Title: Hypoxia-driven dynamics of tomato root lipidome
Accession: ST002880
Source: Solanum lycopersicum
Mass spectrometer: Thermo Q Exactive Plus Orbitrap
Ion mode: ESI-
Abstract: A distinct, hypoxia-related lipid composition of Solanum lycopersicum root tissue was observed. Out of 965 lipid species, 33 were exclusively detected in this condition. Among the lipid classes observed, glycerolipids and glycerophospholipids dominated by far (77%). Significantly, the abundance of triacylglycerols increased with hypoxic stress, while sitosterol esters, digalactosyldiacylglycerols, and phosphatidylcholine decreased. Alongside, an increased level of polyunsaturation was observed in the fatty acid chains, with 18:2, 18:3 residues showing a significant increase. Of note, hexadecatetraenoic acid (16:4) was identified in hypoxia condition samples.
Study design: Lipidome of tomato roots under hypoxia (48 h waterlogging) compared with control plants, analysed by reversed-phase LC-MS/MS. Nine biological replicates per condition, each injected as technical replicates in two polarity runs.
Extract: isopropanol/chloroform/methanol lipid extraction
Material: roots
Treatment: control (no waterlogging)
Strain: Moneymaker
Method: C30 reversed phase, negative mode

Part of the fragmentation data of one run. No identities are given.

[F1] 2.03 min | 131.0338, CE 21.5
85.0647 (4), 87.0437 (12), 98.9377 (6), 99.9244 (58), 113.9248 (100), 131.0338 (6)

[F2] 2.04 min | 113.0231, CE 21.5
68.9942 (100)

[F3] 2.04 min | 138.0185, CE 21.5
59.9853 (4), 71.0482 (18), 71.0523 (11), 71.0554 (7), 108.0202 (15), 138.0185 (100)

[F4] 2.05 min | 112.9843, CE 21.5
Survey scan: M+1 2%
68.9942 (100), 112.9842 (10)

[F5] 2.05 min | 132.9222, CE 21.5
100.9321 (10), 115.9194 (100), 116.9195 (5), 132.9222 (20)

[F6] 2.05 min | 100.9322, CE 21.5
99.9244 (26), 100.8986 (1), 100.9246 (25), 100.9322 (100), 100.9626 (1)

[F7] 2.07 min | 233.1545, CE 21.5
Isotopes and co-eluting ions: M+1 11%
101.9237 (1), 129.0180 (1), 188.9418 (1), 233.1544 (100)

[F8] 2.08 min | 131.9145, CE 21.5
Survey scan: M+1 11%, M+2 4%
99.9243 (10), 100.9322 (6), 115.9194 (100)

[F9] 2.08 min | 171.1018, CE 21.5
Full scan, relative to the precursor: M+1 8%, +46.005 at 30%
97.9300 (2), 109.0650 (2), 113.9247 (2), 114.9330 (4), 115.9188 (3), 127.0750 (18), 127.1119 (4), 153.0890 (2), 171.1017 (100)

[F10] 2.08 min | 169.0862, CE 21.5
123.0801 (3), 125.0589 (4), 125.0958 (100), 134.8934 (6), 160.1566 (3), 169.0860 (30)

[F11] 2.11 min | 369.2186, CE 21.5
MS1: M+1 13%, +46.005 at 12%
74.0736 (55), 180.0814 (60), 233.1649 (100), 254.0854 (72), 295.1812 (85)

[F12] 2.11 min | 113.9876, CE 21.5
68.9943 (100), 69.9976 (83), 97.9299 (82), 113.9878 (16)

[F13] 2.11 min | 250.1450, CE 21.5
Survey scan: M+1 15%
103.9187 (2), 129.0178 (2), 204.9786 (3), 250.1447 (100)

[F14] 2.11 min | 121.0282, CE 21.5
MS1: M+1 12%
94.0284 (3), 121.0282 (100)

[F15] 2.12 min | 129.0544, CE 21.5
53.0260 (14), 84.9373 (15), 84.9837 (25), 85.0278 (34), 87.0286 (11), 99.9244 (100), 115.9193 (16), 116.9268 (14), 129.0543 (28)

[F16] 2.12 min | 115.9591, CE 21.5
69.2411 (38), 99.9244 (100)

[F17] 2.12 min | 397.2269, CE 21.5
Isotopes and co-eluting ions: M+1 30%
71.0491 (6), 71.0534 (4), 71.0566 (2), 163.0328 (3), 295.9728 (2), 310.7608 (2), 397.2266 (100)

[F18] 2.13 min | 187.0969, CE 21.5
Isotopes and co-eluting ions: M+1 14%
97.9300 (3), 99.9245 (5), 113.9249 (8), 115.9198 (3), 116.9272 (4), 125.0958 (47), 126.0994 (3), 142.8969 (4), 142.9283 (3), 143.8980 (7), 158.8927 (6), 159.8930 (8), 169.0858 (3), 187.0969 (100)

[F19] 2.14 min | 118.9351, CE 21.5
99.9243 (48), 100.9243 (100), 101.9227 (57)

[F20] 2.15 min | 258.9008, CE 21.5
99.9243 (4), 200.8583 (100)

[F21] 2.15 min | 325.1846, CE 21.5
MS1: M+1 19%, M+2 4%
183.0125 (1), 325.1845 (100)

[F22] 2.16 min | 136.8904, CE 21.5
93.0332 (9), 136.8905 (100)

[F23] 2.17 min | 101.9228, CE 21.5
99.9244 (100), 101.9227 (36)

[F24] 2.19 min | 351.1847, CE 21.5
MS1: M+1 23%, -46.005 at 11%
85.1045 (3), 96.9586 (50), 202.8418 (3), 313.1917 (4), 329.0043 (3), 351.1848 (100)

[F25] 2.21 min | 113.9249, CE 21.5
68.9942 (14), 69.9976 (13), 71.0475 (3), 72.9869 (1), 97.9299 (11), 98.9481 (1), 112.1008 (1), 113.9249 (100)

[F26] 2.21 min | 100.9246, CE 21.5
99.9244 (27), 100.9008 (1), 100.9246 (29), 100.9322 (100), 100.9671 (1)

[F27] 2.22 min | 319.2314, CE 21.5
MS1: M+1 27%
51.9308 (1), 79.9563 (1), 275.7873 (2), 319.2313 (100)

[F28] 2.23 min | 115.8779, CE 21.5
99.9244 (100), 115.8792 (6)

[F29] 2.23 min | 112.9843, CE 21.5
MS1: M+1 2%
68.9943 (100), 112.9843 (9)

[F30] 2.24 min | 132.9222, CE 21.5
100.9322 (10), 115.9194 (100), 116.9196 (4), 132.9222 (19)

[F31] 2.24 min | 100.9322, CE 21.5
69.0372 (7), 83.9293 (1), 100.9322 (100)

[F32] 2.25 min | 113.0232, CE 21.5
68.9942 (100)

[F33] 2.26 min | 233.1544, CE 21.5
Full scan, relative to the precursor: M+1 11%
53.0060 (1), 174.0549 (1), 188.9412 (1), 233.1544 (100)

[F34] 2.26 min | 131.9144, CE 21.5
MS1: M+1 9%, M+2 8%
99.9244 (9), 100.9322 (6), 115.9194 (100)

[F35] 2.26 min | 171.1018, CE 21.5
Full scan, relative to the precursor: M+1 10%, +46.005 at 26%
97.9299 (3), 102.1398 (2), 109.0652 (2), 110.1413 (2), 113.9251 (5), 114.9330 (3), 115.9197 (4), 127.0751 (18), 127.1116 (7), 171.1018 (100)

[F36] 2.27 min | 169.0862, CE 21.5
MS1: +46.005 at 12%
71.0489 (5), 123.0805 (3), 125.0594 (4), 125.0959 (100), 169.0859 (34)

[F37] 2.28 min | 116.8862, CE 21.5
99.9244 (100), 100.9246 (19), 116.8878 (6)

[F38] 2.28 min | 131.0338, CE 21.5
71.0458 (8), 71.0509 (7), 71.0541 (4), 85.0644 (3), 87.0436 (12), 98.9375 (8), 99.9244 (43), 113.9249 (100), 131.0338 (7)

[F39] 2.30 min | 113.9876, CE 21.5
68.9942 (100), 69.9976 (90), 97.9299 (97), 113.9877 (21)

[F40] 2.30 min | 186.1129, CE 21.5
62.0282 (4), 69.9804 (25), 69.9848 (17), 89.1197 (4), 98.0865 (4), 99.9243 (8), 125.0959 (57), 139.8882 (7), 158.8919 (9), 186.1125 (100)

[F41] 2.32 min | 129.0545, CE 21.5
62.8920 (11), 84.9370 (17), 84.9837 (36), 85.0278 (31), 97.9304 (16), 99.9246 (100), 115.9688 (14), 116.9273 (16), 129.0547 (32)

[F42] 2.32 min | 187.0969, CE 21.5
86.9270 (2), 98.9378 (2), 99.9244 (6), 113.9251 (11), 115.9197 (4), 116.9275 (3), 125.0959 (47), 142.8974 (5), 143.1062 (2), 143.8977 (6), 158.8921 (8), 159.8932 (8), 164.0191 (2), 187.0969 (100)

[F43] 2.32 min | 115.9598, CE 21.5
99.9244 (100)

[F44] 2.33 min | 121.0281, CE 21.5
55.0416 (2), 67.0148 (2), 83.9586 (2), 94.0282 (3), 100.9246 (3), 121.0282 (100)

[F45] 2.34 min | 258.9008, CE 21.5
99.9243 (4), 200.8583 (100)

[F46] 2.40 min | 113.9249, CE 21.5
68.9943 (9), 69.9976 (11), 97.9299 (12), 113.9249 (100)

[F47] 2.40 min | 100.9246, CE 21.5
83.9294 (2), 100.9246 (100)

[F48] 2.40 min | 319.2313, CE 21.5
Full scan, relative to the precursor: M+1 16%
79.9525 (1), 79.9567 (1), 130.0011 (1), 146.0627 (1), 274.7895 (1), 275.7875 (1), 319.2314 (100)

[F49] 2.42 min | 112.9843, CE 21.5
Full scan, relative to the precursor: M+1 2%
68.9942 (100), 112.9843 (10)

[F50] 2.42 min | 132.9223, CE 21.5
100.9322 (10), 115.9194 (100), 116.9196 (5), 132.9222 (19)

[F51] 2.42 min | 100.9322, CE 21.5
69.0377 (6), 100.9322 (100)

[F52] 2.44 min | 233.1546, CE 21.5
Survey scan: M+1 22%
70.4673 (3), 188.9420 (1), 233.1544 (100)

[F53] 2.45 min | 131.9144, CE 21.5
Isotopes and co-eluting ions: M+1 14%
99.9243 (10), 100.9321 (6), 115.9193 (100)

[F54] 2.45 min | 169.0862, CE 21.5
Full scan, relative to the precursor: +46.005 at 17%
108.1273 (3), 125.0603 (7), 125.0959 (100), 169.0860 (35)

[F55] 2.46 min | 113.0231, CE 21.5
68.9942 (100)

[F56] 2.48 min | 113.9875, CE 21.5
68.9447 (100), 68.9942 (89), 69.9976 (70), 97.9299 (86), 113.9877 (17)

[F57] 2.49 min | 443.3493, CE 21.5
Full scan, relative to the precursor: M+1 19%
70.9255 (15), 85.9777 (17), 102.0545 (100), 128.9424 (15), 142.1062 (16), 199.8496 (17), 206.8819 (17), 235.1022 (16), 293.8481 (16), 341.8429 (17), 423.4646 (16)

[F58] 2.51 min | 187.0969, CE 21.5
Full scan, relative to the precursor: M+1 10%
83.9636 (2), 99.9243 (7), 113.9248 (8), 115.9192 (6), 116.9273 (4), 125.0959 (45), 141.1277 (4), 142.8971 (7), 142.9265 (2), 143.8979 (5), 158.8922 (8), 159.8931 (11), 187.0969 (100)

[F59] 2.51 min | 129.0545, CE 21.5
64.0776 (8), 69.0211 (100), 69.0254 (70), 84.9375 (9), 84.9836 (31), 85.0278 (23), 99.9244 (67), 129.0546 (20)

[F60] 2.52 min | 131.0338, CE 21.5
85.0642 (6), 87.0437 (17), 98.9376 (9), 99.9243 (49), 113.9249 (100), 131.0338 (8)

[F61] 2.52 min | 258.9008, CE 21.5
99.9242 (5), 200.8583 (100)

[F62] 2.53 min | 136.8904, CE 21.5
93.0332 (14), 99.9241 (2), 136.8906 (100)

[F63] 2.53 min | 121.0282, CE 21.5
71.0324 (8), 94.0284 (3), 100.9248 (4), 121.0282 (100)

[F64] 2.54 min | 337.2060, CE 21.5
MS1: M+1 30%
210.1982 (2), 232.0258 (2), 246.8237 (10), 264.1732 (2), 269.7753 (2), 330.9653 (2), 337.2056 (100)

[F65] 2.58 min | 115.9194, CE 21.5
70.2265 (1), 99.9244 (12), 115.9194 (100)

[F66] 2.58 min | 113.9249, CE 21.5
68.9943 (12), 69.9976 (11), 97.9298 (13), 113.9249 (100)

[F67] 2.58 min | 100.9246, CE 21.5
99.9244 (30), 100.9011 (1), 100.9246 (31), 100.9322 (100), 100.9667 (1)

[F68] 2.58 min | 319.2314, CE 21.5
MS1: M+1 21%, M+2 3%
79.9529 (1), 79.9566 (1), 160.8408 (1), 243.8123 (1), 275.7865 (1), 319.2313 (100)

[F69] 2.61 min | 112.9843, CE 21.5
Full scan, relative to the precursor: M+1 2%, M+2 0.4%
68.9943 (100), 112.9843 (9)

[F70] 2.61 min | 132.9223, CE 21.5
100.9322 (10), 115.9194 (100), 116.9194 (4), 132.9223 (19)

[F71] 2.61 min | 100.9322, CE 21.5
99.9244 (25), 100.8987 (1), 100.9246 (24), 100.9322 (100), 101.0231 (1)

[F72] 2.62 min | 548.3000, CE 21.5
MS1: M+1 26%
60.9233 (4), 135.8638 (3), 268.0611 (4), 279.2018 (5), 279.2332 (100), 279.2652 (4), 285.8392 (3), 286.0683 (4), 312.8102 (3), 548.2992 (52)

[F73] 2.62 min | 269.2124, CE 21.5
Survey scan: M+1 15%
241.2184 (2), 269.2124 (100)

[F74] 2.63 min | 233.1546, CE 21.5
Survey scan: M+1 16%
70.4662 (2), 188.9405 (1), 233.1544 (100)

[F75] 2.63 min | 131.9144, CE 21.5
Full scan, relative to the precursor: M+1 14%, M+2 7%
99.9243 (8), 100.9322 (7), 115.9194 (100)

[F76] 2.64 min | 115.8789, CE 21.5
99.9243 (100), 115.8788 (7)

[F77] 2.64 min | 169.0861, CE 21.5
69.9221 (23), 69.9264 (17), 125.0595 (4), 125.0959 (100), 151.8782 (4), 164.0483 (5), 169.0859 (39)

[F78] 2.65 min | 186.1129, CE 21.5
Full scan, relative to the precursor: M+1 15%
59.0121 (4), 99.9242 (9), 100.0615 (4), 115.9191 (5), 125.0593 (5), 125.0959 (61), 139.8882 (10), 141.9040 (8), 142.0945 (6), 142.8977 (7), 158.8926 (10), 186.1127 (100)

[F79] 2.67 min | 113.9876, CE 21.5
66.9116 (5), 68.9942 (93), 69.9976 (93), 97.9299 (100), 113.9876 (15)

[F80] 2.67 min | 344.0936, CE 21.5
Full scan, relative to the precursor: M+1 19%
66.9395 (10), 88.0390 (9), 92.9272 (13), 99.9242 (61), 100.9320 (15), 115.9193 (30), 144.9222 (26), 147.9203 (16), 148.9177 (14), 149.9355 (61), 193.9256 (53), 209.8671 (26), 223.0118 (10), 299.0956 (100)

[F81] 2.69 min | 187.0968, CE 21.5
59.0122 (3), 98.9375 (3), 99.9242 (5), 113.9250 (8), 115.9199 (3), 116.9272 (4), 125.0959 (46), 142.8970 (5), 142.9132 (3), 143.8977 (8), 158.8924 (8), 159.8931 (10), 169.0871 (3), 187.0970 (100)

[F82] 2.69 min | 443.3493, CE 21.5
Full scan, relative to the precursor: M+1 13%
55.0211 (12), 75.0071 (20), 102.0545 (100), 103.0024 (15), 199.8502 (29), 245.8398 (13), 343.0272 (14), 345.6924 (13)

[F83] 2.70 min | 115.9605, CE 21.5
99.9244 (100), 115.9581 (5)

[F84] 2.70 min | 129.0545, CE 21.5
84.9372 (34), 84.9837 (32), 85.0280 (42), 97.9297 (15), 99.9244 (100), 101.0227 (16), 129.0548 (38)

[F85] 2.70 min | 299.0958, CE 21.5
75.0077 (2), 99.9250 (3), 115.9192 (3), 116.9272 (16), 121.0190 (2), 165.1832 (2), 197.8570 (2), 208.8709 (2), 210.0199 (2), 228.1773 (2), 286.1038 (2), 299.0957 (100)

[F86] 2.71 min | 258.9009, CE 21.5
99.9243 (5), 200.8582 (100)

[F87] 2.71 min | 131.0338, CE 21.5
85.0646 (4), 87.0435 (16), 98.9377 (6), 99.9243 (47), 113.9249 (100), 131.0337 (8)

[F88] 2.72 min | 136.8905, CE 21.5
51.4068 (2), 62.1993 (2), 68.1104 (2), 69.4535 (4), 69.4577 (20), 79.5593 (1), 93.0330 (11), 97.2659 (2), 102.6538 (2), 113.5763 (2), 136.8905 (100)

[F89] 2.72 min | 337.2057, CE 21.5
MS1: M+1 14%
72.8758 (1), 230.2024 (1), 246.8238 (8), 337.2057 (100)

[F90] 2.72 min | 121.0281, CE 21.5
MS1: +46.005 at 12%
94.0284 (5), 100.9244 (3), 121.0282 (100)

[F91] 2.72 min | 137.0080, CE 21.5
53.0065 (16), 93.0331 (100)
